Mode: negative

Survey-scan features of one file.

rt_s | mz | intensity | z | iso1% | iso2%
69 | 246.928 | 4.3e1 | - | - | -
72 | 300.781 | 4.7e1 | - | - | -
74 | 307.775 | 5.4e1 | - | - | -
77 | 302.774 | 7.0e1 | - | - | -
77 | 303.777 | 5.0e1 | - | - | -
77 | 146.893 | 3.7e1 | - | - | -
78 | 422.010 | 1.4e3 | 1 | 18 | 21
79 | 247.932 | 3.3e1 | - | - | -
80 | 160.886 | 1.2e2 | - | - | -
81 | 310.776 | 3.3e1 | - | - | -
82 | 301.776 | 4.1e1 | - | - | -
84 | 250.935 | 5.7e1 | - | - | -
85 | 246.929 | 4.8e1 | - | - | -
86 | 462.780 | 3.1e1 | - | - | -
87 | 248.930 | 5.5e1 | - | - | -
87 | 111.005 | 4.9e1 | - | - | -
87 | 404.934 | 4.1e1 | - | - | -
87 | 461.785 | 3.9e1 | - | - | -
89 | 438.029 | 2.0e3 | 1 | 21 | 8
89 | 437.037 | 2.0e3 | - | - | -
89 | 436.673 | 7.7e2 | - | - | -
89 | 928.985 | 7.4e2 | 1 | 35 | 68
89 | 563.905 | 3.6e2 | - | - | -
89 | 561.907 | 2.3e2 | - | - | -
89 | 560.906 | 2.1e2 | - | - | -
89 | 562.909 | 1.9e2 | - | - | -
89 | 565.907 | 1.7e2 | - | - | -
89 | 557.905 | 1.7e2 | - | - | -
89 | 537.955 | 1.6e2 | - | - | -
89 | 639.862 | 1.5e2 | 1 | 29 | 80
89 | 559.907 | 1.4e2 | - | - | -
89 | 530.949 | 1.3e2 | - | - | -
89 | 122.964 | 1.1e2 | - | - | -
89 | 495.943 | 7.5e1 | - | - | -
89 | 359.924 | 4.5e1 | - | - | -
89 | 635.834 | 4.3e1 | - | - | -
89 | 638.833 | 3.1e1 | - | - | -
90 | 372.030 | 5.4e2 | 1 | 19 | 14
90 | 491.949 | 3.5e2 | 1 | 18 | 59
90 | 643.863 | 7.1e1 | - | - | -
90 | 636.834 | 6.3e1 | - | - | -
90 | 494.944 | 5.1e1 | - | - | -
90 | 474.794 | 3.0e1 | - | - | -
93 | 303.773 | 4.4e1 | - | - | -
96 | 254.885 | 3.6e1 | - | - | -
97 | 402.934 | 1.3e2 | - | - | -
97 | 260.885 | 5.4e1 | - | - | -
97 | 240.860 | 4.6e1 | - | - | -
97 | 114.999 | 4.1e1 | - | - | -
98 | 170.915 | 4.9e1 | - | - | -
98 | 432.815 | 3.6e1 | - | - | -
98 | 474.695 | 3.3e1 | - | - | -
99 | 302.776 | 8.3e1 | - | - | -
99 | 304.776 | 7.6e1 | - | - | -
99 | 480.690 | 2.9e1 | - | - | -
100 | 244.848 | 3.3e1 | - | - | -
101 | 308.776 | 7.1e1 | - | - | -
101 | 299.780 | 3.3e1 | - | - | -
103 | 250.933 | 4.8e1 | - | - | -
103 | 310.776 | 4.5e1 | - | - | -
104 | 306.776 | 7.5e1 | - | - | -
105 | 298.786 | 2.8e1 | - | - | -
108 | 436.026 | 2.0e2 | - | - | -
110 | 763.192 | 1.3e2 | - | - | -
112 | 190.884 | 2.8e1 | - | - | -
114 | 302.780 | 6.7e1 | - | - | -
116 | 645.171 | 7.2e1 | - | - | -
116 | 307.772 | 5.0e1 | - | - | -
116 | 362.713 | 3.4e1 | - | - | -
118 | 450.041 | 1.1e3 | 1 | 20 | 22
118 | 505.964 | 6.3e1 | - | - | -
118 | 390.812 | 3.0e1 | - | - | -
119 | 298.786 | 3.7e1 | - | - | -
120 | 305.775 | 6.1e1 | - | - | -
120 | 363.711 | 3.0e1 | - | - | -
122 | 308.774 | 5.7e1 | - | - | -
123 | 143.893 | 3.1e1 | - | - | -
124 | 364.715 | 3.5e1 | - | - | -
125 | 392.808 | 2.9e1 | - | - | -
127 | 301.779 | 3.4e1 | - | - | -
128 | 303.776 | 4.6e1 | - | - | -
132 | 302.779 | 5.9e1 | - | - | -
132 | 248.935 | 4.4e1 | - | - | -
132 | 246.926 | 4.4e1 | - | - | -
134 | 240.859 | 3.5e1 | - | - | -
136 | 146.896 | 3.6e1 | - | - | -
137 | 302.774 | 6.8e1 | - | - | -
137 | 299.783 | 2.9e1 | - | - | -
138 | 362.706 | 3.2e1 | - | - | -
138 | 296.783 | 2.9e1 | - | - | -
141 | 306.775 | 7.1e1 | - | - | -
142 | 464.056 | 4.8e2 | - | - | -
142 | 246.929 | 4.2e1 | - | - | -
143 | 159.886 | 1.0e2 | - | - | -
143 | 310.777 | 3.5e1 | - | - | -
143 | 446.671 | 3.2e1 | - | - | -
144 | 248.928 | 4.0e1 | - | - | -
146 | 250.938 | 3.7e1 | - | - | -
148 | 300.781 | 4.4e1 | - | - | -
148 | 360.712 | 3.1e1 | - | - | -
150 | 298.787 | 3.2e1 | - | - | -
152 | 463.033 | 2.2e2 | - | - | -
153 | 477.013 | 1.5e2 | 1 | 43 | -
153 | 240.855 | 4.1e1 | - | - | -
155 | 310.780 | 3.1e1 | - | - | -
157 | 299.778 | 3.2e1 | - | - | -
159 | 306.778 | 6.6e1 | - | - | -
159 | 298.783 | 3.5e1 | - | - | -
160 | 242.855 | 3.0e1 | - | - | -
161 | 153.013 | 1.0e2 | - | - | -
162 | 364.710 | 3.4e1 | - | - | -
164 | 300.778 | 5.7e1 | - | - | -
164 | 301.774 | 3.9e1 | - | - | -
166 | 362.706 | 4.3e1 | - | - | -
168 | 306.774 | 6.6e1 | - | - | -
169 | 478.070 | 2.2e3 | - | - | -
169 | 240.861 | 3.2e1 | - | - | -
170 | 310.774 | 3.8e1 | - | - | -
170 | 137.004 | 3.1e1 | - | - | -
171 | 246.928 | 3.5e1 | - | - | -
171 | 363.707 | 3.1e1 | - | - | -
172 | 304.777 | 8.0e1 | - | - | -
174 | 362.720 | 3.2e1 | - | - | -
175 | 248.930 | 4.5e1 | - | - | -
179 | 301.779 | 3.9e1 | - | - | -
180 | 361.705 | 3.2e1 | - | - | -
180 | 299.778 | 3.1e1 | - | - | -
182 | 365.714 | 2.9e1 | - | - | -
183 | 240.857 | 3.4e1 | - | - | -
185 | 420.035 | 1.7e2 | - | - | -
186 | 307.776 | 4.3e1 | - | - | -
187 | 301.773 | 3.7e1 | - | - | -
188 | 303.778 | 4.4e1 | - | - | -
189 | 298.785 | 3.6e1 | - | - | -
191 | 240.859 | 3.0e1 | - | - | -
197 | 308.775 | 6.1e1 | - | - | -
200 | 492.085 | 2.8e3 | - | - | -
200 | 307.779 | 4.2e1 | - | - | -
200 | 299.784 | 3.1e1 | - | - | -
201 | 493.092 | 1.6e3 | - | - | -
201 | 494.091 | 1.4e3 | - | - | -
201 | 548.009 | 2.2e2 | - | - | -
201 | 550.002 | 1.7e2 | - | - | -
201 | 301.779 | 3.6e1 | - | - | -
202 | 448.045 | 9.4e2 | - | - | -
202 | 502.961 | 1.9e2 | - | - | -
202 | 122.965 | 1.2e2 | - | - | -
202 | 310.775 | 3.9e1 | - | - | -
203 | 144.891 | 3.2e1 | - | - | -
204 | 306.773 | 6.5e1 | - | - | -
204 | 307.771 | 4.8e1 | - | - | -
205 | 306.778 | 5.8e1 | - | - | -
205 | 364.715 | 3.2e1 | - | - | -
208 | 298.789 | 3.2e1 | - | - | -
209 | 307.775 | 4.7e1 | - | - | -
209 | 303.772 | 4.7e1 | - | - | -
209 | 363.712 | 2.9e1 | - | - | -
210 | 146.895 | 3.5e1 | - | - | -
213 | 808.932 | 8.5e1 | - | - | -
214 | 609.127 | 1.0e4 | 1 | 22 | -
214 | 711.052 | 1.0e3 | - | - | -
214 | 713.049 | 4.2e2 | 1 | 35 | -
214 | 753.018 | 4.0e2 | - | - | -
214 | 758.020 | 1.0e2 | 1 | 67 | -
214 | 880.896 | 8.0e1 | - | - | -
214 | 831.997 | 3.4e1 | - | - | -
215 | 300.782 | 4.3e1 | - | - | -
216 | 248.932 | 3.2e1 | - | - | -
218 | 633.035 | 1.5e2 | - | - | -
218 | 704.999 | 9.4e1 | - | - | -
220 | 143.893 | 3.1e1 | - | - | -
221 | 248.930 | 3.9e1 | - | - | -
222 | 739.189 | 5.3e3 | 1 | 35 | 10
222 | 885.077 | 2.4e2 | - | - | -
222 | 303.778 | 3.2e1 | - | - | -
222 | 246.928 | 3.2e1 | - | - | -
224 | 250.935 | 4.2e1 | - | - | -
230 | 305.774 | 6.8e1 | - | - | -
232 | 231.060 | 5.4e2 | - | - | -
234 | 290.067 | 3.7e2 | - | - | -
234 | 344.983 | 1.4e2 | - | - | -
236 | 287.047 | 6.3e1 | - | - | -
237 | 609.128 | 1.1e3 | 1 | 32 | -
237 | 711.048 | 1.6e2 | - | - | -
237 | 125.020 | 3.7e1 | - | - | -
238 | 865.177 | 5.5e2 | 1 | 51 | -
238 | 863.157 | 5.7e1 | - | - | -
240 | 305.777 | 6.7e1 | - | - | -
240 | 362.715 | 3.5e1 | - | - | -
241 | 306.776 | 6.0e1 | - | - | -
242 | 300.784 | 4.3e1 | - | - | -
243 | 1153.236 | 8.9e1 | 1 | 109 | -
243 | 303.778 | 5.1e1 | - | - | -
247 | 310.772 | 3.9e1 | - | - | -
248 | 299.779 | 3.4e1 | - | - | -
251 | 250.935 | 3.5e1 | - | - | -
254 | 593.131 | 4.4e3 | 1 | 38 | 11
254 | 695.056 | 4.0e2 | 1 | 35 | 57
254 | 739.024 | 2.8e2 | - | - | -
254 | 649.052 | 1.3e2 | - | - | -
254 | 735.030 | 1.2e2 | - | - | -
254 | 842.969 | 8.4e1 | - | - | -
258 | 623.144 | 3.9e2 | 1 | 34 | -
259 | 164.888 | 1.0e2 | - | - | -
260 | 161.887 | 9.8e1 | - | - | -
260 | 140.895 | 3.3e1 | - | - | -
261 | 300.781 | 4.4e1 | - | - | -
261 | 298.787 | 4.3e1 | - | - | -
261 | 250.934 | 3.6e1 | - | - | -
261 | 361.709 | 3.0e1 | - | - | -
262 | 299.776 | 3.7e1 | - | - | -
263 | 304.775 | 7.1e1 | - | - | -
263 | 306.774 | 6.9e1 | - | - | -
264 | 144.891 | 4.2e1 | - | - | -
264 | 307.775 | 4.2e1 | - | - | -
264 | 246.930 | 3.9e1 | - | - | -
265 | 307.778 | 5.4e1 | - | - | -
265 | 146.894 | 5.1e1 | - | - | -
266 | 299.782 | 3.7e1 | - | - | -
269 | 248.930 | 3.9e1 | - | - | -
269 | 364.714 | 3.5e1 | - | - | -
269 | 250.937 | 3.0e1 | - | - | -
270 | 240.862 | 4.2e1 | - | - | -
270 | 301.777 | 3.9e1 | - | - | -
271 | 308.773 | 5.8e1 | - | - | -
271 | 310.776 | 5.0e1 | - | - | -
274 | 679.063 | 8.5e2 | - | - | -
274 | 723.025 | 4.9e2 | 1 | 31 | -
274 | 725.049 | 4.8e2 | - | - | -
274 | 1155.292 | 4.0e2 | - | - | -
274 | 720.029 | 3.4e2 | - | - | -
274 | 681.062 | 3.3e2 | - | - | -
274 | 722.029 | 2.9e2 | - | - | -
274 | 717.032 | 2.8e2 | - | - | -
274 | 727.064 | 1.5e2 | - | - | -
274 | 782.984 | 1.2e2 | - | - | -
274 | 852.908 | 4.1e1 | - | - | -
275 | 577.139 | 1.3e4 | 1 | 22 | -
275 | 721.028 | 3.7e2 | - | - | -
280 | 143.894 | 3.2e1 | - | - | -
282 | 301.776 | 3.2e1 | - | - | -
283 | 303.775 | 4.1e1 | - | - | -
283 | 340.844 | 2.9e1 | - | - | -
288 | 364.715 | 3.1e1 | - | - | -
289 | 242.858 | 2.9e1 | - | - | -
292 | 146.894 | 4.3e1 | - | - | -
292 | 483.972 | 3.3e1 | - | - | -
293 | 223.054 | 2.1e2 | - | - | -
293 | 308.777 | 5.1e1 | - | - | -
293 | 240.858 | 3.4e1 | - | - | -
293 | 248.933 | 3.3e1 | - | - | -
295 | 306.779 | 5.4e1 | - | - | -
296 | 133.009 | 3.4e1 | - | - | -
299 | 250.937 | 3.4e1 | - | - | -
300 | 306.775 | 6.1e1 | - | - | -
302 | 190.882 | 3.1e1 | - | - | -
304 | 447.078 | 1.7e3 | 1 | 27 | -
304 | 549.004 | 2.5e2 | - | - | -
304 | 592.971 | 1.2e2 | - | - | -
304 | 240.861 | 3.6e1 | - | - | -
305 | 144.891 | 3.6e1 | - | - | -
306 | 303.775 | 4.1e1 | - | - | -
310 | 299.781 | 2.9e1 | - | - | -
311 | 310.775 | 3.7e1 | - | - | -
313 | 240.859 | 3.3e1 | - | - | -
315 | 446.672 | 2.8e1 | - | - | -
316 | 250.932 | 3.2e1 | - | - | -
317 | 220.818 | 3.4e1 | - | - | -
317 | 364.720 | 3.0e1 | - | - | -
318 | 307.779 | 4.7e1 | - | - | -
321 | 148.898 | 3.1e1 | - | - | -
323 | 240.855 | 3.3e1 | - | - | -
323 | 270.857 | 2.8e1 | - | - | -
325 | 306.775 | 6.9e1 | - | - | -
325 | 248.932 | 3.4e1 | - | - | -
325 | 250.937 | 2.9e1 | - | - | -
326 | 303.777 | 3.6e1 | - | - | -
328 | 308.775 | 5.3e1 | - | - | -
331 | 300.782 | 4.4e1 | - | - | -
332 | 305.775 | 6.3e1 | - | - | -
333 | 307.773 | 4.4e1 | - | - | -
336 | 220.823 | 3.0e1 | - | - | -
339 | 240.858 | 3.2e1 | - | - | -
343 | 340.851 | 2.8e1 | - | - | -
345 | 240.856 | 4.1e1 | - | - | -
348 | 298.783 | 3.0e1 | - | - | -
353 | 362.706 | 3.6e1 | - | - | -
353 | 240.862 | 3.3e1 | - | - | -
355 | 734.271 | 5.5e1 | - | - | -
356 | 307.776 | 5.0e1 | - | - | -
359 | 220.822 | 3.0e1 | - | - | -
359 | 342.845 | 2.8e1 | - | - | -
361 | 361.727 | 3.0e1 | - | - | -
363 | 190.883 | 2.9e1 | - | - | -
364 | 302.778 | 6.7e1 | - | - | -
364 | 340.850 | 2.9e1 | - | - | -
366 | 146.893 | 5.5e1 | - | - | -
366 | 248.928 | 4.2e1 | - | - | -
366 | 298.790 | 3.0e1 | - | - | -
367 | 301.777 | 3.4e1 | - | - | -
370 | 164.888 | 1.1e2 | - | - | -
370 | 300.781 | 4.3e1 | - | - | -
370 | 240.858 | 4.2e1 | - | - | -
370 | 220.825 | 3.2e1 | - | - | -
371 | 306.775 | 6.4e1 | - | - | -
371 | 366.719 | 3.9e1 | - | - | -
372 | 308.775 | 5.7e1 | 1 | 32 | -
373 | 270.853 | 3.0e1 | - | - | -
374 | 304.776 | 7.1e1 | - | - | -
374 | 302.775 | 6.4e1 | - | - | -
378 | 162.887 | 1.8e2 | - | - | -
378 | 140.895 | 3.5e1 | - | - | -
380 | 143.894 | 3.7e1 | - | - | -
380 | 240.862 | 2.9e1 | - | - | -
383 | 242.864 | 3.0e1 | - | - | -
384 | 304.774 | 6.5e1 | - | - | -
385 | 248.931 | 3.5e1 | - | - | -
387 | 308.771 | 4.6e1 | - | - | -
389 | 298.791 | 3.3e1 | - | - | -
390 | 248.934 | 3.1e1 | - | - | -
393 | 190.884 | 2.9e1 | - | - | -
396 | 306.775 | 6.0e1 | - | - | -
397 | 302.776 | 6.5e1 | - | - | -
397 | 301.778 | 3.3e1 | - | - | -
397 | 296.784 | 3.1e1 | - | - | -
398 | 307.773 | 4.8e1 | - | - | -
400 | 140.895 | 3.4e1 | - | - | -
400 | 240.856 | 3.4e1 | - | - | -
404 | 303.774 | 5.0e1 | - | - | -
404 | 220.822 | 2.9e1 | - | - | -
405 | 144.891 | 4.2e1 | - | - | -
405 | 362.720 | 3.6e1 | - | - | -
411 | 158.887 | 9.4e1 | - | - | -
411 | 303.772 | 3.0e1 | - | - | -
412 | 310.770 | 3.2e1 | - | - | -
413 | 305.775 | 5.8e1 | - | - | -
414 | 202.889 | 2.9e1 | - | - | -
415 | 301.774 | 2.9e1 | - | - | -
417 | 429.789 | 3.0e1 | - | - | -
419 | 307.775 | 5.0e1 | - | - | -
419 | 300.784 | 3.8e1 | - | - | -
420 | 344.848 | 3.1e1 | - | - | -
421 | 310.779 | 3.4e1 | - | - | -
421 | 298.783 | 3.0e1 | - | - | -
426 | 160.887 | 1.3e2 | - | - | -
429 | 308.775 | 6.2e1 | - | - | -
430 | 246.845 | 2.9e1 | - | - | -
431 | 303.775 | 4.1e1 | - | - | -
432 | 309.775 | 2.8e1 | - | - | -
433 | 301.780 | 3.5e1 | - | - | -
433 | 202.890 | 2.9e1 | - | - | -
434 | 156.889 | 1.1e2 | - | - | -
438 | 306.776 | 6.2e1 | - | - | -
439 | 220.820 | 2.9e1 | - | - | -
444 | 307.772 | 3.4e1 | - | - | -
445 | 310.772 | 3.5e1 | - | - | -
446 | 303.772 | 3.5e1 | - | - | -
449 | 307.776 | 3.2e1 | - | - | -
450 | 240.859 | 3.4e1 | - | - | -
451 | 310.778 | 3.5e1 | - | - | -
453 | 270.855 | 3.0e1 | - | - | -
453 | 366.714 | 2.9e1 | - | - | -
454 | 304.776 | 6.9e1 | - | - | -
454 | 344.842 | 2.9e1 | - | - | -
455 | 308.775 | 4.5e1 | - | - | -
455 | 299.784 | 3.0e1 | - | - | -
456 | 145.894 | 2.8e1 | - | - | -
458 | 307.771 | 3.8e1 | - | - | -
459 | 159.888 | 1.1e2 | - | - | -
461 | 164.890 | 9.6e1 | - | - | -
462 | 161.888 | 1.0e2 | - | - | -
462 | 401.795 | 2.8e1 | - | - | -
463 | 146.894 | 5.4e1 | - | - | -
466 | 362.722 | 3.1e1 | - | - | -
467 | 240.860 | 3.7e1 | - | - | -
467 | 310.774 | 3.5e1 | - | - | -
467 | 246.849 | 3.0e1 | - | - | -
470 | 308.775 | 4.4e1 | - | - | -
471 | 143.896 | 3.0e1 | - | - | -
472 | 305.777 | 4.7e1 | - | - | -
472 | 240.857 | 4.2e1 | - | - | -
473 | 144.891 | 4.9e1 | - | - | -
474 | 202.889 | 2.9e1 | - | - | -
475 | 307.775 | 4.1e1 | - | - | -
476 | 304.775 | 6.1e1 | - | - | -
479 | 190.882 | 3.2e1 | - | - | -
481 | 301.779 | 2.9e1 | - | - | -
482 | 303.778 | 3.1e1 | - | - | -
484 | 306.775 | 5.3e1 | - | - | -
485 | 300.784 | 3.2e1 | - | - | -
486 | 303.774 | 4.2e1 | - | - | -
487 | 529.689 | 3.2e1 | - | - | -
488 | 202.887 | 3.9e1 | - | - | -
490 | 310.772 | 3.3e1 | - | - | -
493 | 305.774 | 4.5e1 | - | - | -
495 | 164.888 | 1.1e2 | - | - | -
497 | 307.779 | 3.9e1 | - | - | -
501 | 270.858 | 3.5e1 | - | - | -
502 | 310.778 | 4.2e1 | - | - | -
503 | 304.780 | 5.6e1 | - | - | -
